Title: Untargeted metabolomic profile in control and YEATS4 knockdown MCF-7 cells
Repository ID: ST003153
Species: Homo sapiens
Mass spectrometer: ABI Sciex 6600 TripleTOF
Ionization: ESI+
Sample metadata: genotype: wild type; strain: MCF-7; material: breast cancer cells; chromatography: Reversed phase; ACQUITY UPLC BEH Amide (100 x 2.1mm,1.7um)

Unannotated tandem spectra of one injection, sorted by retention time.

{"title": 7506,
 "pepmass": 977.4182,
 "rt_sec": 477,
 "mz": [528.225, 355.135, 414.187, 450.210, 546.225, 815.362, 900.977, 41.903, 198.123, 204.100, 366.174, 396.157, 429.671, 790.995, 857.483, 900.158, 900.504, 928.703],
 "ab": [100, 75, 75, 75, 75, 75, 75, 50, 50, 50, 50, 50, 50, 50, 50, 50, 50, 50]}

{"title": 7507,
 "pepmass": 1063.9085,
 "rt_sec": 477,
 "mz": [1058.214, 1058.548, 1063.909, 72.084, 184.079, 556.302, 637.166, 669.381, 684.283, 806.162, 831.266, 892.984, 983.786, 1028.504, 1029.721, 1044.048, 1052.202, 345.190],
 "ab": [100, 60, 60, 40, 40, 40, 40, 40, 40, 40, 40, 40, 40, 40, 40, 40, 40, 20]}

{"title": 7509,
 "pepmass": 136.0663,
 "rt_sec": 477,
 "mz": [119.039, 136.067, 92.026, 67.032, 40.018, 65.017, 82.043, 94.049],
 "ab": [100, 35, 30, 11, 7, 7, 7, 7]}

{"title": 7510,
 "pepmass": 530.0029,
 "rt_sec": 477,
 "mz": [97.031, 250.107, 530.006, 376.941, 136.072, 280.908, 296.971, 200.942, 216.994, 119.039, 370.067, 518.688, 54.943, 94.039, 109.061, 142.014, 188.007, 198.988],
 "ab": [100, 61, 43, 43, 34, 34, 34, 26, 26, 17, 17, 17, 9, 9, 9, 9, 9, 9]}

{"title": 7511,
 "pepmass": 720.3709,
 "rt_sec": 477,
 "mz": [720.373, 711.368, 70.064, 268.178, 293.208, 296.969, 412.187, 529.997, 597.810, 649.349, 136.070, 146.174, 152.095, 156.884, 165.902, 169.105, 184.041, 189.064],
 "ab": [100, 22, 15, 15, 15, 15, 15, 15, 15, 15, 7, 7, 7, 7, 7, 7, 7, 7]}

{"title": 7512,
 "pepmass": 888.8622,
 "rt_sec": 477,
 "mz": [316.122, 387.168],
 "ab": [100, 91]}

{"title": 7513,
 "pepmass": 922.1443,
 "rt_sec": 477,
 "mz": [889.157, 888.822, 889.496],
 "ab": [100, 91, 30]}

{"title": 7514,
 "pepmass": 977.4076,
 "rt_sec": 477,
 "mz": [977.413, 528.225, 414.164, 86.099, 184.077, 190.055, 204.084, 325.126, 355.154, 396.160, 450.203, 460.125, 482.002, 775.275, 804.104, 815.357, 922.426, 959.390],
 "ab": [100, 14, 10, 7, 7, 7, 7, 7, 7, 7, 7, 7, 7, 7, 7, 7, 7, 7]}

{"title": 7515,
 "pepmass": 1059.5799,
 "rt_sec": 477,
 "mz": [1059.581, 184.071, 232.087, 550.559, 613.191, 977.435, 978.001, 1053.003, 1054.696, 331.715, 337.310, 340.874, 350.189, 355.024, 357.222, 372.097, 372.225, 372.393],
 "ab": [100, 3, 3, 3, 3, 3, 3, 3, 3, 1, 1, 1, 1, 1, 1, 1, 1, 1]}

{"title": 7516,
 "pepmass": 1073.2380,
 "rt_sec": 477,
 "mz": [1073.229, 1059.722, 1059.590, 566.207, 646.197, 944.185, 1059.434, 1055.203, 1059.878, 464.149, 1054.016, 1060.011, 184.079, 235.116, 259.323, 330.076, 437.167, 613.170],
 "ab": [100, 8, 7, 7, 7, 6, 5, 4, 4, 3, 3, 3, 2, 2, 2, 2, 2, 2]}

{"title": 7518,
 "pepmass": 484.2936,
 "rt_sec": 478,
 "mz": [484.298, 355.093, 211.024, 177.045, 231.057, 351.247, 184.085, 209.010, 145.065, 179.055, 199.078, 216.907, 235.038, 302.160, 340.697, 369.267, 409.112, 145.931],
 "ab": [100, 28, 24, 23, 16, 16, 12, 12, 8, 8, 8, 8, 8, 8, 8, 8, 8, 4]}

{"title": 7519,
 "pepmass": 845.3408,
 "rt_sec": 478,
 "mz": [180.093],
 "ab": [100]}

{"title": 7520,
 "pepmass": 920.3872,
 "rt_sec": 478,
 "mz": [920.383, 528.209, 180.091, 366.149, 393.178, 184.077, 758.324, 72.081, 168.068, 204.092, 293.046, 437.931, 517.783, 613.191, 652.357, 709.401, 780.767, 845.352],
 "ab": [100, 24, 21, 17, 13, 10, 10, 7, 7, 7, 7, 7, 7, 7, 7, 7, 7, 7]}

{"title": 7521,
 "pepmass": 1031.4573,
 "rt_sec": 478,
 "mz": [184.077, 428.064, 920.233, 920.374, 368.061, 389.073, 393.805, 468.516, 613.167, 681.983, 842.417, 845.630, 898.661, 909.458, 920.519, 920.975, 957.806, 1007.937],
 "ab": [100, 100, 75, 75, 50, 50, 50, 50, 50, 50, 50, 50, 50, 50, 50, 50, 50, 50]}

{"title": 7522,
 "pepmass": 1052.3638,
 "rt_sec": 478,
 "mz": [180.091, 873.275, 1031.566, 131.896, 138.956, 184.083, 249.836, 254.984, 392.924, 561.212, 575.508, 840.839, 857.914, 864.761, 876.463, 999.082, 1027.741, 1031.218],
 "ab": [100, 40, 8, 6, 6, 6, 6, 6, 6, 6, 6, 6, 6, 6, 6, 6, 6, 6]}

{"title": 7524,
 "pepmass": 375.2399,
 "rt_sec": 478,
 "mz": [375.238, 117.106, 169.106, 100.081, 228.190, 58.068, 246.195, 60.083, 84.082, 110.072, 127.097, 129.104, 146.986, 152.078, 187.121, 316.165, 76.916, 85.060],
 "ab": [100, 33, 22, 19, 11, 7, 7, 5, 5, 5, 5, 5, 5, 5, 5, 5, 2, 2]}

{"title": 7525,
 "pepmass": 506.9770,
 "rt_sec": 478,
 "mz": [375.241, 184.075, 200.934, 280.905, 329.025, 97.030, 227.073, 238.876, 376.917, 466.013, 105.912, 110.063, 136.059, 137.061, 140.903, 147.056, 153.847, 179.063],
 "ab": [100, 38, 38, 38, 38, 25, 25, 25, 25, 25, 13, 13, 13, 13, 13, 13, 13, 13]}

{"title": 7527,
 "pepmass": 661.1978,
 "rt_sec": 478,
 "mz": [508.278, 70.068, 508.782, 86.100, 120.086, 276.140, 449.202, 462.017, 500.256, 509.277, 514.938, 548.276, 558.821, 559.296, 179.061, 184.075, 185.106, 200.122],
 "ab": [100, 75, 75, 50, 50, 50, 50, 50, 50, 50, 50, 50, 50, 50, 25, 25, 25, 25]}

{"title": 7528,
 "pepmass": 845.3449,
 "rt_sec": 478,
 "mz": [180.093, 845.357],
 "ab": [100, 6]}

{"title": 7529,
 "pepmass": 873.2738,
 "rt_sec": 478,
 "mz": [180.095, 798.269, 72.088, 855.237, 156.881, 172.172, 175.141, 184.083, 213.132, 225.751, 232.094, 279.856, 287.909, 294.945, 377.313, 384.011, 399.263, 404.212],
 "ab": [100, 44, 22, 22, 11, 11, 11, 11, 11, 11, 11, 11, 11, 11, 11, 11, 11, 11]}

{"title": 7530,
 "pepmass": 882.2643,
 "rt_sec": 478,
 "mz": [755.239, 873.553, 613.188, 873.807, 573.164, 662.030, 680.205, 738.207, 838.286, 873.284, 882.252, 183.019, 201.097, 202.155, 216.107, 258.179, 264.234, 274.181],
 "ab": [100, 62, 49, 37, 25, 25, 25, 25, 25, 25, 25, 12, 12, 12, 12, 12, 12, 12]}

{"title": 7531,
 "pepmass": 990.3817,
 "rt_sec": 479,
 "mz": [990.382, 184.083, 755.243, 828.254, 882.344, 151.970, 174.168, 188.140, 205.931, 224.088, 275.708, 292.929, 368.218, 373.460, 376.072, 390.955, 428.193, 454.987],
 "ab": [100, 7, 7, 7, 7, 4, 4, 4, 4, 4, 4, 4, 4, 4, 4, 4, 4, 4]}

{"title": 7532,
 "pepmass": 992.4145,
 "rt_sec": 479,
 "mz": [992.418, 990.369, 528.232, 72.093, 204.094, 386.461, 465.194, 830.350, 990.497, 183.228, 184.068, 204.821, 206.848, 219.161, 239.733, 247.034, 257.261, 282.245],
 "ab": [100, 12, 9, 6, 6, 6, 6, 6, 6, 3, 3, 3, 3, 3, 3, 3, 3, 3]}

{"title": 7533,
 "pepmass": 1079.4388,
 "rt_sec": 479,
 "mz": [1079.445, 992.418, 285.289, 403.184, 917.405, 993.449, 143.948, 191.138, 214.884, 220.891, 313.029, 323.729, 365.109, 378.345, 408.092, 501.439, 505.134, 534.013],
 "ab": [100, 57, 22, 22, 22, 22, 11, 11, 11, 11, 11, 11, 11, 11, 11, 11, 11, 11]}

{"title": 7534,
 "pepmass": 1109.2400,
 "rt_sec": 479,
 "mz": [184.073, 208.020, 361.031, 394.177, 614.184, 771.832, 852.802, 988.729, 1079.459, 290.057, 292.287, 295.332, 298.958, 305.054, 312.808, 315.838, 327.726, 329.729],
 "ab": [100, 100, 100, 100, 100, 100, 100, 100, 100, 50, 50, 50, 50, 50, 50, 50, 50, 50]}

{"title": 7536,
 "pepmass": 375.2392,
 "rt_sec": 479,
 "mz": [375.238, 100.078, 169.101, 117.106, 228.180, 246.193, 187.116, 60.084, 127.092, 316.165, 58.070, 84.086],
 "ab": [100, 57, 26, 20, 16, 12, 8, 6, 5, 3, 3, 3]}

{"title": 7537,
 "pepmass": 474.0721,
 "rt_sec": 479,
 "mz": [375.244, 169.103, 394.104, 100.084, 117.109, 228.186, 376.096, 71.071, 110.066, 129.106, 182.083, 187.123, 211.122, 246.199, 376.262, 389.032],
 "ab": [100, 18, 18, 14, 11, 11, 11, 7, 7, 7, 7, 7, 7, 7, 7, 7]}

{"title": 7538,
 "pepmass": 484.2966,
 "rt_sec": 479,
 "mz": [484.298, 231.050, 355.085, 351.250, 82.073, 84.084, 177.038, 211.028, 235.026, 369.259, 378.837, 421.666, 53.066, 98.047, 112.046, 133.069, 136.054, 143.021],
 "ab": [100, 9, 9, 7, 5, 5, 5, 5, 5, 5, 5, 5, 2, 2, 2, 2, 2, 2]}

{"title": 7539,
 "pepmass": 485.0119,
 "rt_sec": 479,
 "mz": [97.033, 40.925, 176.091, 184.079, 227.081, 307.038, 355.093, 46.932, 49.069, 60.038, 69.962, 84.080, 131.975, 177.039, 193.080, 224.130, 232.058, 236.016],
 "ab": [100, 27, 27, 27, 27, 27, 27, 13, 13, 13, 13, 13, 13, 13, 13, 13, 13, 13]}

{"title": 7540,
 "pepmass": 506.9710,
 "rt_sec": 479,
 "mz": [184.075, 200.942, 376.920, 485.316, 430.015, 86.097, 97.035, 206.064, 278.961, 296.959, 327.131, 329.043, 427.001, 466.022, 506.971, 72.080, 74.911, 136.072],
 "ab": [100, 100, 100, 100, 75, 50, 50, 50, 50, 50, 50, 50, 50, 50, 50, 25, 25, 25]}
